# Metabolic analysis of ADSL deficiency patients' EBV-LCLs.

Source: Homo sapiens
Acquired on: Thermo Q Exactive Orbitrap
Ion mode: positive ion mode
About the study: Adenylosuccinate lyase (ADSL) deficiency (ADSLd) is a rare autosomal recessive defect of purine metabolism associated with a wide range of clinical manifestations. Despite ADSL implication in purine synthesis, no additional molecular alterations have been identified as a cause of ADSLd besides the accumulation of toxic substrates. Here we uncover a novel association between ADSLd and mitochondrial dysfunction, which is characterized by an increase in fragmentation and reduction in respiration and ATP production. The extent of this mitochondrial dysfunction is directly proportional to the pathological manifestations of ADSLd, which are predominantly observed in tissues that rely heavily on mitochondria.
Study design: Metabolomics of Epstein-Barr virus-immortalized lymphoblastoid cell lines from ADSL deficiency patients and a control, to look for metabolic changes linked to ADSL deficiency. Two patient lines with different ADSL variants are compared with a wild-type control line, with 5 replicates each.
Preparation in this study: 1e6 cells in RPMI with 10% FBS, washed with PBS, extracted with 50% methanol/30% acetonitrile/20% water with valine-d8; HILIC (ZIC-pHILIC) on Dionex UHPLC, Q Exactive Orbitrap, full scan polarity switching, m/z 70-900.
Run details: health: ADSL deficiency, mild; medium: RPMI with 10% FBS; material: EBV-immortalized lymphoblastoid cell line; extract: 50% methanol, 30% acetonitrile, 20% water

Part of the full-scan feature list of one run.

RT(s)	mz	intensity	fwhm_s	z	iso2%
702	204.087	1.9e6	10	1	-
702	212.043	1.3e6	10	-	-
706	166.098	2.5e6	9	-	-
707	139.018	1.9e6	48	-	-
712	171.113	8.0e6	13	-	-
714	166.098	2.6e6	9	-	-
717	142.026	2.7e6	9	1	-
717	147.076	2.0e6	6	1	-
717	130.050	1.4e6	6	-	-
728	428.037	6.8e6	18	1	2
728	146.980	2.5e6	24	-	-
728	166.098	2.4e6	13	-	-
734	104.107	1.1e7	6	-	-
741	131.118	5.1e6	6	-	-
741	146.980	2.6e6	11	-	-
743	166.097	2.4e6	21	-	-
745	104.107	8.7e7	10	1	-
745	105.110	4.6e6	14	1	-
745	146.980	2.5e6	18	-	-
746	131.118	6.5e6	9	1	-
746	114.091	2.2e6	23	1	-
750	584.089	1.3e6	10	1	5
754	617.948	1.4e6	21	-	-
754	618.198	1.2e6	23	-	-
754	617.823	1.1e6	20	2	-
757	166.097	2.3e6	5	-	-
757	143.082	2.0e6	76	-	-
758	165.114	1.8e6	310	-	-
759	618.073	1.2e6	25	-	-
767	375.114	4.0e6	10	1	2
768	242.642	2.4e6	10	2	-
783	709.934	7.0e6	35	-	-
783	621.318	2.9e6	32	-	-
783	621.444	2.9e6	29	-	-
784	710.077	6.7e6	34	-	-
784	709.791	5.2e6	35	1	-
784	194.085	4.1e6	63	1	5
784	828.089	3.4e6	35	3	-
786	508.003	6.3e6	19	1	4
786	828.256	3.4e6	34	-	-
786	710.364	3.2e6	35	-	-
786	621.569	2.3e6	28	-	-
786	710.507	1.8e6	35	-	-
787	710.220	5.4e6	31	-	-
787	621.193	2.3e6	30	2	-
787	828.590	1.8e6	31	-	-
788	212.095	6.1e7	53	1	4
788	709.648	2.1e6	34	-	-
789	827.922	2.6e6	30	-	-
802	247.094	1.7e6	47	-	-
807	130.050	1.7e6	5	-	-
812	136.062	1.1e7	15	1	-
812	171.113	7.2e6	96	-	-
812	143.082	1.9e6	268	-	-
817	203.150	3.1e6	15	1	-
826	104.071	5.4e6	196	-	-
830	160.076	1.5e6	25	-	-
831	171.113	6.3e6	8	-	-
838	171.113	7.5e6	58	-	-
838	234.077	4.7e6	299	-	-
846	189.160	1.8e6	12	1	-
866	133.097	1.8e6	14	1	-
868	118.086	1.1e7	316	-	-
868	147.076	5.3e6	5	-	-
868	184.073	5.2e6	5	-	-
868	132.077	2.9e6	5	-	-
868	116.071	1.9e6	18	1	-
868	130.050	1.7e6	5	-	-
868	148.060	1.4e6	5	-	-
875	147.076	1.1e6	5	-	-
877	161.128	4.4e6	13	1	-
877	188.176	1.9e6	92	-	-
896	171.113	6.0e6	5	-	-
900	246.181	1.6e6	13	1	-
903	171.113	6.2e6	11	-	-
903	157.170	2.4e6	68	1	-
923	171.113	6.3e6	15	-	-
923	147.113	1.5e6	13	1	-
933	175.119	3.4e6	4	-	-
937	175.119	2.5e7	5	-	-
937	171.113	6.3e6	14	-	-
937	144.982	4.5e6	91	-	-
942	171.113	6.1e6	6	-	-
944	175.119	6.4e7	6	-	-
947	175.119	8.1e7	5	1	-
949	171.113	5.7e6	5	-	-
949	386.207	1.5e6	14	1	-
949	176.116	1.2e6	17	1	-
953	124.087	3.2e6	95	-	-
956	171.113	6.3e6	13	-	-
959	166.098	1.5e6	127	-	-
965	171.113	5.8e6	8	-	-
965	148.097	1.5e6	121	-	-
984	171.113	6.4e6	26	-	-
984	144.982	5.2e6	130	-	-
984	146.980	2.1e6	26	-	-
984	218.186	1.4e6	45	1	-
1001	171.113	5.4e6	6	-	-
1005	171.113	5.6e6	5	-	-
1005	146.980	1.8e6	5	-	-
1029	171.113	5.9e6	24	-	-
1045	171.113	5.8e6	17	-	-
1045	139.018	3.0e6	293	-	-
1052	171.113	5.5e6	5	-	-
1061	171.113	5.5e6	9	-	-
1066	171.113	4.9e6	9	-	-
1071	168.946	4.4e6	5	-	-
1075	105.042	1.4e6	8	-	-
1076	146.980	1.8e6	44	-	-
1080	106.972	2.4e6	9	-	-
1080	128.948	1.2e6	9	-	-
1083	274.936	2.9e6	18	1	-
1083	105.042	2.4e6	11	-	-
1085	526.883	6.5e6	15	-	-
1085	464.883	5.3e6	15	1	4
1085	548.865	4.6e6	14	-	-
1085	486.865	4.5e6	14	1	-
1085	632.847	3.3e6	14	1	7
1085	446.846	3.2e6	14	1	-
1085	358.918	3.1e6	16	1	3
1085	610.865	3.0e6	14	1	-
1085	716.829	2.8e6	14	1	7
1085	570.847	2.7e6	14	1	-
1085	694.847	2.5e6	14	1	6
1085	358.893	1.8e6	16	1	-
1085	800.812	1.8e6	11	1	-
1085	486.838	1.6e6	14	-	-
1085	552.810	1.5e6	14	1	-
1085	778.830	1.4e6	14	-	-
1085	592.829	1.2e6	14	-	-
1085	169.980	1.2e6	20	-	-
1085	884.794	1.2e6	11	1	-
1086	128.953	2.5e8	19	1	1
1086	168.946	5.4e7	18	1	-
1086	234.918	5.3e7	16	1	1
1086	274.910	2.9e7	16	1	2
1086	318.900	1.9e7	16	1	2
1086	296.918	1.6e7	16	1	2
1086	340.882	1.1e7	15	1	2
1086	380.900	9.5e6	16	1	3
1086	252.928	8.6e6	16	1	2
1086	402.882	7.9e6	15	1	3
1086	208.938	6.3e6	16	1	-
1086	380.874	4.9e6	14	1	3
1086	212.936	4.8e6	16	1	1
1086	424.864	4.3e6	14	1	-
1086	654.829	1.8e6	14	1	6
1086	508.847	1.7e6	14	1	-
1086	314.903	1.5e6	14	-	-
1087	309.203	1.2e6	29	1	-
1088	442.901	2.0e6	15	-	-
1090	128.958	1.9e6	18	-	-
1091	106.972	3.5e6	11	-	-
1091	105.042	2.9e6	9	-	-
1094	290.884	3.3e6	11	1	7
1095	334.874	2.4e6	11	1	6
1095	312.892	2.0e6	11	1	8
1095	396.874	1.4e6	10	1	8
1095	356.856	1.2e6	11	-	-
1096	250.892	6.3e6	10	-	-
1096	268.902	1.3e6	10	-	-
1097	144.927	4.1e7	13	1	7
1097	184.920	8.4e6	11	-	-
1099	266.866	2.9e6	10	1	15
1099	306.858	1.1e6	9	-	-
1101	200.894	3.9e6	11	-	-
1101	78.956	3.6e6	15	-	-
1102	282.839	1.9e6	10	-	-
1104	160.901	2.3e7	10	1	14
1104	94.930	5.6e6	6	-	-
1104	250.051	4.6e6	22	-	-
1104	216.868	2.3e6	10	-	-
1105	176.875	9.3e6	11	1	23
1116	171.113	4.8e6	11	-	-
1120	171.113	5.4e6	9	-	-
1120	146.980	1.7e6	43	-	-
1137	171.113	5.3e6	11	-	-
1139	148.097	1.3e6	74	-	-
1152	171.113	5.3e6	18	-	-
1171	171.113	5.2e6	5	-	-
1181	171.113	5.5e6	12	-	-
1181	89.107	2.6e6	107	-	-
1183	72.081	1.6e6	112	-	-
1192	171.113	5.6e6	18	-	-
1206	171.113	5.2e6	6	-	-
1213	171.113	6.0e6	11	-	-
1222	304.248	5.8e6	233	-	-
1233	171.113	5.6e6	10	-	-
1236	234.077	5.5e6	76	-	-
1242	171.113	5.8e6	15	-	-
1242	139.018	3.2e6	200	-	-
1256	287.222	1.8e6	234	-	-
1257	171.113	5.6e6	8	-	-
1257	89.107	1.4e6	63	-	-
1265	144.982	3.9e6	19	-	-
1266	171.113	6.3e6	6	-	-
1274	171.113	6.3e6	22	-	-
1274	276.196	1.4e6	18	1	-
1288	146.980	2.9e6	28	-	-
1297	146.980	3.8e6	64	-	-
1303	166.098	2.0e6	45	-	-
1308	171.113	5.4e6	6	-	-
1334	171.113	5.9e6	43	-	-
1334	166.098	2.5e6	31	-	-
1343	166.098	2.6e6	15	-	-
1347	124.087	4.1e6	88	-	-
1359	171.113	6.6e6	31	-	-
1359	166.098	3.1e6	9	-	-
1375	166.098	3.1e6	22	-	-
1382	143.082	2.3e6	97	-	-
1391	146.980	4.0e6	42	-	-
1393	171.113	5.7e6	11	-	-
1393	166.098	3.3e6	11	-	-
1400	171.113	6.1e6	22	-	-
1415	166.098	3.8e6	22	-	-
1418	101.071	6.6e6	107	-	-
1419	171.113	6.3e6	10	-	-
1419	146.980	4.0e6	28	-	-
1419	166.098	3.9e6	10	-	-
1422	228.269	1.7e6	28	1	-
1426	304.300	2.2e6	38	-	-
1431	171.113	6.8e6	5	-	-
1432	166.098	4.2e6	6	-	-
1432	146.980	4.0e6	65	-	-
1432	143.082	3.2e6	50	-	-
1432	104.071	3.0e6	346	-	-
1436	166.097	3.7e6	5	-	-
1447	171.113	6.3e6	22	-	-
1447	143.082	3.1e6	20	-	-
1448	83.060	4.5e6	150	-	-
1464	171.113	5.9e6	34	-	-
1480	143.082	3.3e6	34	-	-
1487	166.098	4.2e6	50	-	-
1490	143.082	3.2e6	6	-	-
